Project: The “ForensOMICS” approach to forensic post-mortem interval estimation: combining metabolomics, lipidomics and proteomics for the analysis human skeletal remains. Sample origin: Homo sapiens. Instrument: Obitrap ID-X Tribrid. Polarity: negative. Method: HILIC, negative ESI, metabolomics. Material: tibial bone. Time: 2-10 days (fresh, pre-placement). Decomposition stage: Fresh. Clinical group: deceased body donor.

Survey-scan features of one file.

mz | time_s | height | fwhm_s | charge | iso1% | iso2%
521.386 | 98 | 4.8e4 | 3 | - | - | -
490.228 | 98 | 1.7e5 | 7 | - | - | -
548.018 | 98 | 1.6e5 | 4 | - | - | -
653.325 | 98 | 1.6e5 | 5 | - | - | -
570.287 | 98 | 1.5e5 | 7 | - | - | -
410.166 | 98 | 1.3e5 | 6 | - | - | -
639.309 | 98 | 1.3e5 | 6 | - | - | -
538.262 | 98 | 1.3e5 | 6 | - | - | -
547.250 | 98 | 1.3e5 | 7 | - | - | -
479.224 | 98 | 1.3e5 | 8 | - | - | -
710.312 | 98 | 1.3e5 | 6 | - | - | -
554.257 | 98 | 1.3e5 | 3 | - | - | -
667.306 | 98 | 1.2e5 | 6 | - | - | -
695.335 | 98 | 1.2e5 | 6 | - | - | -
608.257 | 98 | 1.2e5 | 5 | 1 | 48 | -
738.377 | 98 | 1.2e5 | 8 | - | - | -
425.214 | 98 | 1.1e5 | 5 | - | - | -
786.377 | 98 | 1.1e5 | 5 | - | - | -
624.298 | 98 | 1.0e5 | 8 | - | - | -
441.209 | 98 | 1.0e5 | 6 | - | - | -
469.205 | 98 | 9.9e4 | 9 | - | - | -
598.282 | 98 | 9.8e4 | 6 | 1 | 57 | -
524.246 | 98 | 9.4e4 | 5 | - | - | -
457.203 | 98 | 9.3e4 | 2 | - | - | -
540.242 | 98 | 9.3e4 | 4 | - | - | -
428.177 | 98 | 9.0e4 | 6 | - | - | -
553.223 | 98 | 9.0e4 | 4 | - | - | -
705.319 | 98 | 8.9e4 | 5 | - | - | -
703.309 | 98 | 8.9e4 | 3 | - | - | -
415.232 | 98 | 8.9e4 | 4 | - | - | -
552.238 | 98 | 8.8e4 | 6 | - | - | -
668.336 | 98 | 8.6e4 | 4 | - | - | -
430.192 | 98 | 8.5e4 | 5 | - | - | -
614.291 | 98 | 8.4e4 | 10 | - | - | -
629.325 | 98 | 8.0e4 | 6 | - | - | -
555.239 | 98 | 7.8e4 | 4 | - | - | -
641.325 | 98 | 7.7e4 | 4 | - | - | -
572.266 | 98 | 7.7e4 | 6 | - | - | -
669.355 | 98 | 7.5e4 | 11 | - | - | -
750.377 | 98 | 7.4e4 | 5 | - | - | -
771.365 | 98 | 7.1e4 | 5 | - | - | -
485.198 | 98 | 7.1e4 | 4 | - | - | -
622.354 | 98 | 7.1e4 | 4 | - | - | -
748.365 | 98 | 6.4e4 | 6 | - | - | -
679.305 | 98 | 6.1e4 | 3 | - | - | -
697.312 | 98 | 5.6e4 | 5 | - | - | -
381.189 | 98 | 4.1e4 | 5 | - | - | -
635.328 | 99 | 2.0e5 | 5 | - | - | -
499.250 | 99 | 1.8e5 | 6 | - | - | -
438.197 | 99 | 1.7e5 | 6 | - | - | -
412.182 | 99 | 1.5e5 | 6 | - | - | -
471.219 | 99 | 1.5e5 | 4 | - | - | -
568.272 | 99 | 1.4e5 | 4 | - | - | -
453.245 | 99 | 1.4e5 | 6 | - | - | -
483.219 | 99 | 1.4e5 | 5 | - | - | -
465.208 | 99 | 1.4e5 | 6 | - | - | -
637.328 | 99 | 1.2e5 | 6 | - | - | -
542.257 | 99 | 1.2e5 | 5 | - | - | -
513.229 | 99 | 1.2e5 | 5 | - | - | -
600.298 | 99 | 1.1e5 | 5 | - | - | -
482.185 | 99 | 1.1e5 | 3 | - | - | -
525.229 | 99 | 1.1e5 | 6 | - | - | -
441.158 | 99 | 1.0e5 | 4 | - | - | -
556.274 | 99 | 9.7e4 | 5 | - | - | -
499.213 | 99 | 9.6e4 | 3 | - | - | -
484.202 | 99 | 9.6e4 | 3 | - | - | -
443.226 | 99 | 9.5e4 | 4 | - | - | -
709.352 | 99 | 9.4e4 | 8 | 1 | 73 | -
694.351 | 99 | 9.4e4 | 5 | - | - | -
665.290 | 99 | 9.2e4 | 4 | - | - | -
711.365 | 99 | 9.2e4 | 5 | - | - | -
353.145 | 99 | 9.2e4 | 6 | - | - | -
610.282 | 99 | 9.2e4 | 6 | - | - | -
736.361 | 99 | 9.2e4 | 7 | - | - | -
821.413 | 99 | 9.1e4 | 7 | - | - | -
592.270 | 99 | 8.9e4 | 5 | - | - | -
626.313 | 99 | 8.7e4 | 5 | - | - | -
512.250 | 99 | 8.6e4 | 5 | - | - | -
710.383 | 99 | 8.6e4 | 5 | - | - | -
399.149 | 99 | 8.1e4 | 5 | - | - | -
388.182 | 99 | 8.0e4 | 6 | - | - | -
734.347 | 99 | 7.8e4 | 6 | - | - | -
383.205 | 99 | 7.7e4 | 3 | - | - | -
712.363 | 99 | 7.4e4 | 6 | - | - | -
766.371 | 99 | 7.4e4 | 6 | - | - | -
409.220 | 99 | 7.4e4 | 6 | - | - | -
468.226 | 99 | 7.3e4 | 4 | - | - | -
696.366 | 99 | 7.3e4 | 8 | - | - | -
767.407 | 99 | 7.3e4 | 4 | - | - | -
416.282 | 99 | 7.1e4 | 4 | - | - | -
458.187 | 99 | 7.0e4 | 6 | - | - | -
671.334 | 99 | 6.7e4 | 4 | - | - | -
718.350 | 99 | 6.2e4 | 6 | - | - | -
359.156 | 99 | 6.2e4 | 4 | - | - | -
356.155 | 99 | 5.9e4 | 4 | - | - | -
709.314 | 99 | 5.8e4 | 5 | - | - | -
549.227 | 99 | 5.6e4 | 5 | - | - | -
653.289 | 99 | 5.1e4 | 4 | - | - | -
369.226 | 99 | 1.9e5 | 4 | - | - | -
582.287 | 99 | 1.8e5 | 5 | - | - | -
